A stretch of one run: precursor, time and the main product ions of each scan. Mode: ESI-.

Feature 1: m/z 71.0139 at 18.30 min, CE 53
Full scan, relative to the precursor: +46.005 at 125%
mz=71.0139 int=999

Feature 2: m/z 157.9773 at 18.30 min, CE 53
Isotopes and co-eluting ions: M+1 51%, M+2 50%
mz=50.3570 int=60 / mz=52.4160 int=54 / mz=53.2156 int=53 / mz=54.2251 int=65 / mz=57.9054 int=53 / mz=57.9755 int=61 / mz=61.9884 int=999 / mz=80.2444 int=60 / mz=129.5908 int=63

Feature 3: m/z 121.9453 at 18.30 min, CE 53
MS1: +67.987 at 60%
mz=60.9499 int=130 / mz=61.9883 int=999 / mz=85.1902 int=106 / mz=94.0308 int=246 / mz=100.2280 int=129

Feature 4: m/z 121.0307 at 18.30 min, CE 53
mz=50.4714 int=250 / mz=78.4737 int=226 / mz=84.5949 int=216 / mz=104.8547 int=211 / mz=121.0308 int=999

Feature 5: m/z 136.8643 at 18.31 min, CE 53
mz=74.9954 int=184 / mz=77.0683 int=210 / mz=91.9911 int=237 / mz=93.0354 int=345 / mz=93.1231 int=208 / mz=118.0753 int=246 / mz=136.8641 int=999

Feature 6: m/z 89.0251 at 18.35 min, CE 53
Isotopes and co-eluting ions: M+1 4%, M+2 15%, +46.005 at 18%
mz=51.1562 int=22 / mz=52.7129 int=23 / mz=52.7943 int=24 / mz=57.6271 int=24 / mz=84.9949 int=28 / mz=89.0252 int=999

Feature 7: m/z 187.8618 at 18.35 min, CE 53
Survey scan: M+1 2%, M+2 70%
mz=61.9883 int=999 / mz=91.9910 int=24 / mz=141.8695 int=608 / mz=159.8801 int=412 / mz=187.8629 int=38

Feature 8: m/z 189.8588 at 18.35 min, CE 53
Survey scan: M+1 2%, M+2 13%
mz=61.9883 int=999 / mz=88.9012 int=27 / mz=91.9102 int=27 / mz=102.9249 int=30 / mz=143.8664 int=719 / mz=161.8770 int=357 / mz=189.8594 int=48

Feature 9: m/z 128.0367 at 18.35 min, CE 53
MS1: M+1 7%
mz=52.0152 int=125 / mz=53.4554 int=139 / mz=61.5700 int=128 / mz=64.3056 int=125 / mz=74.9609 int=137 / mz=78.3938 int=149 / mz=112.3362 int=143 / mz=115.6692 int=135 / mz=128.0368 int=999

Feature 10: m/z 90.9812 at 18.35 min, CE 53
mz=51.6799 int=827 / mz=57.0582 int=851 / mz=66.4576 int=923 / mz=74.1845 int=999 / mz=74.9812 int=907

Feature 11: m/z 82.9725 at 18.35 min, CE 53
mz=50.3838 int=887 / mz=54.9444 int=953 / mz=57.5100 int=999

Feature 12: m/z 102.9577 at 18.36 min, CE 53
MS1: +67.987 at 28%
mz=50.5548 int=753 / mz=59.0136 int=785 / mz=84.0318 int=815 / mz=91.9912 int=999

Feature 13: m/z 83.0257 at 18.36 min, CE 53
mz=64.3345 int=202 / mz=65.3339 int=205 / mz=83.0255 int=999

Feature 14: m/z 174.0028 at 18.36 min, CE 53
mz=61.9883 int=999 / mz=91.9912 int=167 / mz=132.9647 int=106 / mz=133.8221 int=69

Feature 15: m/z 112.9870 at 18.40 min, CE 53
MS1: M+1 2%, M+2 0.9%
mz=68.9958 int=999 / mz=112.9871 int=30

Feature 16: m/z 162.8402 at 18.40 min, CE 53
mz=50.1122 int=65 / mz=54.4606 int=66 / mz=56.4558 int=67 / mz=61.9885 int=420 / mz=62.7260 int=73 / mz=67.2864 int=71 / mz=74.1574 int=80 / mz=85.7141 int=77 / mz=91.9913 int=124 / mz=162.8405 int=999

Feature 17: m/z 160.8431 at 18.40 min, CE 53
mz=51.1931 int=68 / mz=62.7778 int=64 / mz=72.8879 int=84 / mz=75.6458 int=70 / mz=91.9913 int=153 / mz=97.3333 int=71 / mz=97.5643 int=75 / mz=100.5466 int=85 / mz=160.8432 int=999

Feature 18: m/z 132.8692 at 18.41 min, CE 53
mz=66.9783 int=85 / mz=68.9962 int=406 / mz=71.0141 int=202 / mz=91.9923 int=98 / mz=115.0053 int=260 / mz=119.9941 int=91 / mz=127.9034 int=96 / mz=132.8694 int=999

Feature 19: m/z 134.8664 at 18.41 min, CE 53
mz=65.0145 int=326 / mz=66.0099 int=95 / mz=89.0251 int=235 / mz=91.9890 int=85 / mz=91.9940 int=84 / mz=92.0263 int=719 / mz=112.8838 int=78 / mz=134.8668 int=999

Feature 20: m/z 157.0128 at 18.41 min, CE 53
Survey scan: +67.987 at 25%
mz=52.4478 int=256 / mz=61.1158 int=310 / mz=89.0253 int=999 / mz=91.9921 int=446 / mz=111.4171 int=416 / mz=130.2962 int=341 / mz=144.3927 int=361

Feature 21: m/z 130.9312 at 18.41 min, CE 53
mz=54.9593 int=507 / mz=61.9883 int=999 / mz=88.1244 int=544 / mz=91.9916 int=766 / mz=100.9504 int=628 / mz=104.1170 int=500 / mz=110.0651 int=504

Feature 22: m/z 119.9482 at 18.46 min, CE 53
mz=61.9883 int=999 / mz=75.5418 int=63 / mz=78.4473 int=53 / mz=81.2721 int=52 / mz=91.9907 int=74 / mz=94.0951 int=70 / mz=117.2935 int=56

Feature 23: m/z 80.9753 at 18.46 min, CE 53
mz=55.9986 int=766 / mz=56.9021 int=835 / mz=59.7601 int=999 / mz=62.1569 int=966 / mz=66.1915 int=889

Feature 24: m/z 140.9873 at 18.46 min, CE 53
mz=53.3541 int=752 / mz=54.3714 int=804 / mz=64.9003 int=889 / mz=73.6778 int=999 / mz=83.5365 int=925

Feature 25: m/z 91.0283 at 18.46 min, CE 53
mz=50.9621 int=707 / mz=61.7280 int=825 / mz=77.2582 int=890 / mz=84.5001 int=999

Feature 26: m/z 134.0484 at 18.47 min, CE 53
mz=52.0822 int=206 / mz=70.0494 int=245 / mz=78.0320 int=232 / mz=86.0055 int=256 / mz=91.9904 int=555 / mz=117.0048 int=260 / mz=134.0485 int=999

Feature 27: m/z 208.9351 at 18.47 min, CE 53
mz=54.0467 int=529 / mz=54.9479 int=484 / mz=61.9884 int=657 / mz=63.0131 int=505 / mz=64.9657 int=492 / mz=70.9681 int=523 / mz=79.9802 int=667 / mz=86.0827 int=648 / mz=91.9912 int=999 / mz=95.9428 int=562

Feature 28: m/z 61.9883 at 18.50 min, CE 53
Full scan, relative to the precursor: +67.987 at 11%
mz=61.9884 int=999

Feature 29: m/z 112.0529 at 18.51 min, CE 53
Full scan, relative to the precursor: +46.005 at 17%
mz=68.9961 int=117 / mz=73.9160 int=91 / mz=74.0688 int=100 / mz=91.9933 int=170 / mz=112.0530 int=999

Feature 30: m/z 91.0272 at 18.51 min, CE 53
mz=55.6687 int=999

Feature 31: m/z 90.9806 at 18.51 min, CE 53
mz=56.4985 int=999

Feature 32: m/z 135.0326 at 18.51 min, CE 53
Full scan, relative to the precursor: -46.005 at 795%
mz=54.8935 int=95 / mz=65.0145 int=416 / mz=66.0099 int=174 / mz=76.1018 int=106 / mz=89.0251 int=322 / mz=92.0262 int=999 / mz=110.0297 int=124 / mz=130.0708 int=117 / mz=135.0325 int=733

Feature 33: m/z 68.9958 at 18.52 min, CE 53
mz=53.4970 int=888 / mz=61.0330 int=999 / mz=61.6541 int=982

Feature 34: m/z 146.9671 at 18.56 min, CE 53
mz=61.9884 int=999

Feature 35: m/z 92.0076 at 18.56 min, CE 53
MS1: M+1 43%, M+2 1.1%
mz=57.0790 int=988 / mz=72.1034 int=965 / mz=84.0011 int=999

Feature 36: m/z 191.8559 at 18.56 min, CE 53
mz=52.0751 int=75 / mz=61.9883 int=999 / mz=76.9949 int=84 / mz=108.9946 int=98 / mz=145.8636 int=443 / mz=163.8739 int=244 / mz=185.8635 int=105

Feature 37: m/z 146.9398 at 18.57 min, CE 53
mz=61.9883 int=999

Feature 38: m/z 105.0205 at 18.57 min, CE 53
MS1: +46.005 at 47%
mz=58.1380 int=59 / mz=59.0138 int=999 / mz=70.1232 int=65 / mz=86.1293 int=66 / mz=91.9903 int=135 / mz=97.3579 int=65

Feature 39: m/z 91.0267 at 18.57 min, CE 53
mz=51.1853 int=999 / mz=58.4230 int=901

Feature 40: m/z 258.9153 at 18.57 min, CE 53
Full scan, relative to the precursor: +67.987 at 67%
mz=58.8866 int=695 / mz=61.6124 int=734 / mz=64.1460 int=690 / mz=74.9992 int=810 / mz=77.6878 int=796 / mz=91.9922 int=999 / mz=96.3318 int=758 / mz=138.3767 int=839 / mz=175.6378 int=773 / mz=188.6498 int=835

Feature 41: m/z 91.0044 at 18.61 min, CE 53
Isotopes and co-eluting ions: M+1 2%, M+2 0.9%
mz=55.8681 int=915 / mz=56.8087 int=922 / mz=66.5865 int=989 / mz=68.9027 int=999 / mz=71.5733 int=901 / mz=83.5008 int=970

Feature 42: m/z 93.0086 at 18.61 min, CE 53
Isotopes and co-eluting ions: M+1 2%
mz=55.8528 int=583 / mz=60.8496 int=695 / mz=75.5257 int=750 / mz=83.5566 int=710 / mz=93.0100 int=999

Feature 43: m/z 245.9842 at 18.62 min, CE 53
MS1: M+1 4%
mz=61.9883 int=999

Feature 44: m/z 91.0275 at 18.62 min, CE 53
mz=55.3145 int=706 / mz=65.0577 int=890 / mz=67.6511 int=808 / mz=68.8458 int=937 / mz=80.2704 int=999 / mz=84.1508 int=865 / mz=85.2381 int=883 / mz=85.4722 int=898

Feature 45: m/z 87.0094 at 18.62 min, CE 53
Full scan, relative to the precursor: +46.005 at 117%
mz=57.7313 int=825 / mz=61.7729 int=893 / mz=85.0957 int=999

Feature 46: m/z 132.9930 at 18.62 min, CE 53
mz=68.9957 int=999 / mz=71.0140 int=605 / mz=74.9049 int=196 / mz=80.9146 int=188 / mz=91.9880 int=214 / mz=115.0052 int=774 / mz=128.8474 int=204

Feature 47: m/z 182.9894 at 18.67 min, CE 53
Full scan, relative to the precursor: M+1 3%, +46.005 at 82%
mz=68.9959 int=999 / mz=112.9871 int=261

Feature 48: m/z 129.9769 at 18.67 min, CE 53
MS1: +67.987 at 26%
mz=61.9884 int=999 / mz=97.3668 int=22 / mz=98.5565 int=20 / mz=126.0106 int=22

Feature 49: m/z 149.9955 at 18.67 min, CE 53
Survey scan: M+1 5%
mz=71.4935 int=551 / mz=72.8816 int=491 / mz=80.4761 int=586 / mz=91.9920 int=999 / mz=103.9793 int=545 / mz=113.4894 int=718 / mz=115.4901 int=681 / mz=143.5768 int=597

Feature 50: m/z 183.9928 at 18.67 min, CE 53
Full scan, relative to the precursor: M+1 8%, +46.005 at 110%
mz=57.9489 int=77 / mz=68.9958 int=999 / mz=69.9993 int=652 / mz=85.9568 int=70 / mz=112.9869 int=114 / mz=113.9904 int=205

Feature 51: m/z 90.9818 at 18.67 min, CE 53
mz=50.5355 int=734 / mz=51.5610 int=988 / mz=60.0533 int=749 / mz=62.8289 int=999 / mz=88.8549 int=905

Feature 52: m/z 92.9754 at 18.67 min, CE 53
mz=66.1224 int=999

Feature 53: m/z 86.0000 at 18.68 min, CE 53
mz=52.5044 int=288 / mz=53.2390 int=282 / mz=55.5204 int=333 / mz=58.9840 int=411 / mz=63.4020 int=316 / mz=65.1654 int=343 / mz=67.1091 int=315 / mz=69.7829 int=356 / mz=85.9999 int=999

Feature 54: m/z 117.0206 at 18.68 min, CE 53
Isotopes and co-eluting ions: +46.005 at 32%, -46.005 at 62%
mz=73.0298 int=999 / mz=76.0348 int=314 / mz=91.9909 int=471 / mz=104.1089 int=300 / mz=112.0488 int=253

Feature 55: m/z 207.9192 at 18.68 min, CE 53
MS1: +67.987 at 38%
mz=61.9857 int=148 / mz=61.9883 int=999 / mz=63.8837 int=170 / mz=91.9925 int=247 / mz=134.0495 int=153

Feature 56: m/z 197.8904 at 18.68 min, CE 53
mz=59.0369 int=51 / mz=59.0451 int=56 / mz=61.9883 int=999 / mz=68.9959 int=164 / mz=114.8776 int=62

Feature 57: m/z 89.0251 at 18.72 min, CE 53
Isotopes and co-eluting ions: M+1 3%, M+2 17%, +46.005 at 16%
mz=56.2216 int=23 / mz=58.9904 int=24 / mz=65.7455 int=26 / mz=71.3400 int=27 / mz=75.0465 int=27 / mz=79.1397 int=29 / mz=89.0251 int=999

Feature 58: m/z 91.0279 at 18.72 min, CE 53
mz=51.5185 int=808 / mz=66.4269 int=999

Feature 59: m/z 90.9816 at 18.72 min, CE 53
mz=53.3718 int=954 / mz=53.8046 int=909 / mz=61.2660 int=817 / mz=64.1197 int=762 / mz=66.5251 int=918 / mz=73.4371 int=820 / mz=82.9133 int=964 / mz=83.8234 int=999

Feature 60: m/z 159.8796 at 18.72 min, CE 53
mz=61.9883 int=999 / mz=91.9911 int=133 / mz=141.8694 int=297 / mz=159.8804 int=191

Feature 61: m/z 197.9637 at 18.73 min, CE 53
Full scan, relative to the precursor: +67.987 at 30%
mz=61.9883 int=999 / mz=68.9959 int=192 / mz=115.9634 int=65 / mz=141.9143 int=63 / mz=170.8411 int=55

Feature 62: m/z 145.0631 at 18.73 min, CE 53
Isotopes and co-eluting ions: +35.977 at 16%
mz=65.0038 int=846 / mz=65.2074 int=999 / mz=65.8088 int=706 / mz=74.0538 int=776 / mz=94.0901 int=831 / mz=108.5770 int=760

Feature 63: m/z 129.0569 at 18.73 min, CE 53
mz=59.0821 int=82 / mz=84.9437 int=999 / mz=91.9893 int=187 / mz=91.9941 int=120 / mz=100.0495 int=101

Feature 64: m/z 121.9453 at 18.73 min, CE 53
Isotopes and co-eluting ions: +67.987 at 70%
mz=61.9884 int=999 / mz=80.1080 int=176 / mz=91.9908 int=215 / mz=94.0306 int=354 / mz=95.9838 int=143

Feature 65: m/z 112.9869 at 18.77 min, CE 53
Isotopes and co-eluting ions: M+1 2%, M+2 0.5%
mz=68.9958 int=999 / mz=112.9868 int=36

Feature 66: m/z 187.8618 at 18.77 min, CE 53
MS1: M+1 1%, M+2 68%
mz=61.9884 int=999 / mz=141.8694 int=546 / mz=159.8799 int=366 / mz=187.8620 int=43

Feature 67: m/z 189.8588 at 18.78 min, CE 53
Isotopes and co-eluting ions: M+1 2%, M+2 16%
mz=61.9884 int=999 / mz=91.9893 int=35 / mz=143.8664 int=605 / mz=161.8770 int=408 / mz=179.8451 int=24 / mz=189.8592 int=72

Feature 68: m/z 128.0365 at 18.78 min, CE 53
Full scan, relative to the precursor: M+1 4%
mz=55.0617 int=119 / mz=55.4232 int=109 / mz=62.2861 int=120 / mz=84.7362 int=124 / mz=96.0309 int=137 / mz=106.5045 int=137 / mz=128.0366 int=999

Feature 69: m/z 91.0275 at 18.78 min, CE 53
mz=53.5183 int=999 / mz=55.0171 int=898

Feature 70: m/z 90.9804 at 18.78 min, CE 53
mz=51.8906 int=843 / mz=55.3170 int=804 / mz=60.7858 int=964 / mz=75.2732 int=999 / mz=82.7838 int=903 / mz=86.0834 int=919

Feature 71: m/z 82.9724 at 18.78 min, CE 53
mz=63.3341 int=999 / mz=67.5413 int=862

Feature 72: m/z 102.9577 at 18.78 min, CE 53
mz=50.9759 int=754 / mz=65.7642 int=816 / mz=69.8471 int=940 / mz=91.9896 int=999 / mz=95.8909 int=951

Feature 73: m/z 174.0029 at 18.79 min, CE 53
mz=61.9884 int=999 / mz=69.3182 int=77 / mz=77.6140 int=83 / mz=78.6035 int=78 / mz=91.9919 int=123 / mz=121.4659 int=93

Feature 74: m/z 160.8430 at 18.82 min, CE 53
mz=63.9078 int=73 / mz=69.0300 int=75 / mz=91.9905 int=163 / mz=127.9256 int=85 / mz=160.8436 int=999

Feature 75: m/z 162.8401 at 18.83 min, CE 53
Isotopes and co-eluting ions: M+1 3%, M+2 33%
mz=56.0609 int=48 / mz=61.9885 int=217 / mz=68.9221 int=60 / mz=87.0836 int=55 / mz=91.9924 int=97 / mz=162.8404 int=999

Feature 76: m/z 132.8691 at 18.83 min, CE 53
mz=68.9959 int=487 / mz=71.0141 int=223 / mz=91.9890 int=177 / mz=91.9939 int=132 / mz=105.9281 int=100 / mz=112.9874 int=90 / mz=115.0052 int=313 / mz=132.8691 int=999

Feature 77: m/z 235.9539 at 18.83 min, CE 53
mz=54.3725 int=27 / mz=54.7629 int=35 / mz=61.9883 int=999 / mz=67.2476 int=30 / mz=72.5708 int=32 / mz=96.8603 int=37 / mz=110.5062 int=35

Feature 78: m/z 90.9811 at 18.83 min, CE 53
mz=72.3229 int=878 / mz=73.7540 int=999 / mz=75.8282 int=985

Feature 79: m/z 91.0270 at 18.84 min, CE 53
mz=51.9490 int=665 / mz=52.9217 int=770 / mz=55.9131 int=705 / mz=55.9617 int=653 / mz=60.9042 int=679 / mz=68.9809 int=811 / mz=76.0899 int=999 / mz=76.9493 int=817 / mz=78.0633 int=679 / mz=88.0655 int=738

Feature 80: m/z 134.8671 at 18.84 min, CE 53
mz=56.9891 int=104 / mz=65.0146 int=339 / mz=66.0099 int=232 / mz=68.0455 int=89 / mz=89.0254 int=271 / mz=92.0262 int=794 / mz=134.8669 int=999

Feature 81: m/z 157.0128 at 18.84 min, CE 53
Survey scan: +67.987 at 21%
mz=56.0328 int=260 / mz=89.0254 int=999 / mz=91.9892 int=389 / mz=123.9166 int=286 / mz=126.1624 int=311

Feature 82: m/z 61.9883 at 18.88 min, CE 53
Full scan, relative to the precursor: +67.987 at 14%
mz=61.9884 int=999

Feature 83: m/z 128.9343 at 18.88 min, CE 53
mz=75.6876 int=140 / mz=80.5914 int=152 / mz=84.9436 int=999 / mz=85.6057 int=126 / mz=122.6155 int=170

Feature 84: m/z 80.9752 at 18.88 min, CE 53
mz=54.4559 int=645 / mz=55.4483 int=754 / mz=58.6586 int=999 / mz=70.0015 int=751 / mz=72.7767 int=860

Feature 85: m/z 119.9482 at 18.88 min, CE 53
mz=61.9883 int=999 / mz=64.8254 int=42 / mz=69.2930 int=44 / mz=76.7465 int=51 / mz=77.5076 int=52 / mz=91.9899 int=60 / mz=109.3075 int=60

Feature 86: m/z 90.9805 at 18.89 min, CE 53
mz=55.3104 int=775 / mz=56.9402 int=809 / mz=63.3034 int=999 / mz=63.3733 int=909 / mz=68.8162 int=900 / mz=76.3973 int=928 / mz=85.5517 int=934

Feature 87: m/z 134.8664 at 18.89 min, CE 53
mz=51.0139 int=73 / mz=52.9384 int=63 / mz=60.0038 int=66 / mz=65.0146 int=314 / mz=66.0099 int=74 / mz=67.9815 int=75 / mz=89.0251 int=268 / mz=92.0263 int=534 / mz=134.8666 int=999

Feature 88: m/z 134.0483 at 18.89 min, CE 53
mz=76.4137 int=199 / mz=100.4896 int=251 / mz=107.0377 int=404 / mz=134.0487 int=999

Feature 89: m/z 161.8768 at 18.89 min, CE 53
mz=61.9883 int=587 / mz=91.9913 int=785 / mz=92.0642 int=389 / mz=108.0646 int=464 / mz=119.0666 int=387 / mz=143.8664 int=999 / mz=161.8771 int=564

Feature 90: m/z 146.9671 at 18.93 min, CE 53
mz=61.9884 int=999

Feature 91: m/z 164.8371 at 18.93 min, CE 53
mz=78.9595 int=897 / mz=91.9912 int=327 / mz=96.9611 int=367 / mz=164.8375 int=999

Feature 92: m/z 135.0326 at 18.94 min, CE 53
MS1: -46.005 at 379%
mz=56.0274 int=88 / mz=57.0580 int=101 / mz=65.0146 int=371 / mz=66.0100 int=137 / mz=89.0250 int=290 / mz=92.0263 int=999 / mz=135.0326 int=775

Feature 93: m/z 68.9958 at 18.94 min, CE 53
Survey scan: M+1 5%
mz=69.0096 int=999

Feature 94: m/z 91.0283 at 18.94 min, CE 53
mz=81.0568 int=999

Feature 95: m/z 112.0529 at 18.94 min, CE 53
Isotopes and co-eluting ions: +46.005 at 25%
mz=63.9430 int=76 / mz=67.8902 int=76 / mz=91.9927 int=149 / mz=112.0530 int=999

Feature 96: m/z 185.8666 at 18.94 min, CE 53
mz=61.9883 int=999 / mz=115.0214 int=235 / mz=139.8742 int=599 / mz=157.8844 int=377

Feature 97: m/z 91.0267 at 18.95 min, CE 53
mz=54.2151 int=739 / mz=54.5035 int=855 / mz=61.1959 int=831 / mz=72.6307 int=886 / mz=81.5163 int=999

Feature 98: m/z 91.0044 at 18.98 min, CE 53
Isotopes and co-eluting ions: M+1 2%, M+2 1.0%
mz=54.1030 int=891 / mz=54.1291 int=835 / mz=56.1556 int=890 / mz=56.4281 int=808 / mz=65.5436 int=989 / mz=65.9825 int=999 / mz=70.9182 int=803 / mz=80.8815 int=958 / mz=84.1312 int=933

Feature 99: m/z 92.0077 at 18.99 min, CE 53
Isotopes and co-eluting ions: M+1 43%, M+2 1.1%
mz=59.9357 int=894 / mz=63.0339 int=999 / mz=66.9904 int=908

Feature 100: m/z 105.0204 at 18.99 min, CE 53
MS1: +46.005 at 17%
mz=54.3300 int=97 / mz=56.4890 int=107 / mz=59.0138 int=999 / mz=59.9506 int=92 / mz=76.0346 int=113 / mz=80.8230 int=131

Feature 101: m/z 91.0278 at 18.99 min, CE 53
mz=59.5017 int=768 / mz=59.9850 int=956 / mz=65.8029 int=999 / mz=65.8524 int=859 / mz=71.5578 int=963

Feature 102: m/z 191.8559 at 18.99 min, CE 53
mz=61.9884 int=999 / mz=91.9932 int=113 / mz=145.8634 int=421 / mz=163.8742 int=237

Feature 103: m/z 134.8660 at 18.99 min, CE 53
mz=53.0438 int=81 / mz=65.0146 int=294 / mz=66.0098 int=151 / mz=81.0514 int=103 / mz=89.0253 int=134 / mz=91.9937 int=105 / mz=92.0263 int=756 / mz=125.1696 int=100 / mz=134.8669 int=999

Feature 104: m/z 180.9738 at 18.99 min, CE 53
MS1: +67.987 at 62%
mz=58.0805 int=379 / mz=91.9910 int=999 / mz=92.0260 int=578 / mz=92.9207 int=607

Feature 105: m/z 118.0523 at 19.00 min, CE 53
mz=50.6810 int=610 / mz=55.3681 int=558 / mz=66.6751 int=676 / mz=74.0250 int=999 / mz=74.7692 int=677 / mz=76.4965 int=760 / mz=83.4895 int=659

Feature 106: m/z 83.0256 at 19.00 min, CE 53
mz=54.9850 int=123 / mz=83.0256 int=999

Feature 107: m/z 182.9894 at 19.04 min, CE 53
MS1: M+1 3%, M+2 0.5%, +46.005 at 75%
mz=68.9958 int=999 / mz=112.9871 int=262

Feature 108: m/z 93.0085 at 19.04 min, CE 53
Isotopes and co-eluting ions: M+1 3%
mz=69.4799 int=999 / mz=74.7751 int=935 / mz=81.3190 int=987 / mz=90.2823 int=913

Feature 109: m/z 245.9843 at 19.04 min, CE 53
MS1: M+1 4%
mz=61.9883 int=999 / mz=91.9923 int=24

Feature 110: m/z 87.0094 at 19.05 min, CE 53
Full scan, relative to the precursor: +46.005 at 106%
mz=52.7899 int=815 / mz=68.1024 int=798 / mz=71.4568 int=699 / mz=72.1236 int=797 / mz=79.1155 int=674 / mz=87.0097 int=999

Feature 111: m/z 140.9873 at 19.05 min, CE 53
mz=54.5911 int=711 / mz=55.2443 int=776 / mz=78.2372 int=860 / mz=88.0977 int=803 / mz=92.4498 int=999 / mz=137.8888 int=859

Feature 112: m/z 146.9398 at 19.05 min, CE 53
mz=61.9884 int=999

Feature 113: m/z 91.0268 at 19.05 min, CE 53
mz=55.0867 int=999 / mz=56.9016 int=920 / mz=78.9177 int=993

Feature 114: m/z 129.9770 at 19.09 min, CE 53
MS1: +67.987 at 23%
mz=61.9883 int=999 / mz=63.4552 int=25 / mz=78.0849 int=22 / mz=91.9904 int=28

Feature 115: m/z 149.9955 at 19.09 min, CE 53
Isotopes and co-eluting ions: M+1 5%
mz=57.0701 int=570 / mz=59.0278 int=586 / mz=81.0169 int=724 / mz=144.0343 int=746 / mz=149.9960 int=999

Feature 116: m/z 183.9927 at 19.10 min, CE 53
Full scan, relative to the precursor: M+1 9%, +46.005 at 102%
mz=57.9865 int=70 / mz=68.9958 int=999 / mz=69.9993 int=477 / mz=82.8756 int=69 / mz=87.0722 int=70 / mz=112.9877 int=92 / mz=113.9909 int=215

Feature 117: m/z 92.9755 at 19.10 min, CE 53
mz=52.8629 int=824 / mz=53.5287 int=867 / mz=53.5878 int=749 / mz=60.5173 int=809 / mz=90.5142 int=999

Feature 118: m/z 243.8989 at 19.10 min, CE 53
mz=61.9884 int=999 / mz=93.9111 int=111 / mz=108.9366 int=100 / mz=112.8960 int=127 / mz=134.8651 int=130

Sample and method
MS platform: Thermo Q Exactive Orbitrap
Run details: run type: pooled QC; sample source: Quality Control; treatment group: Quality Control; material: Duodenum; chromatography: HILIC; Merck SeQuant ZIC-HILIC (150 x 2.1 mm, 5 µm)
Data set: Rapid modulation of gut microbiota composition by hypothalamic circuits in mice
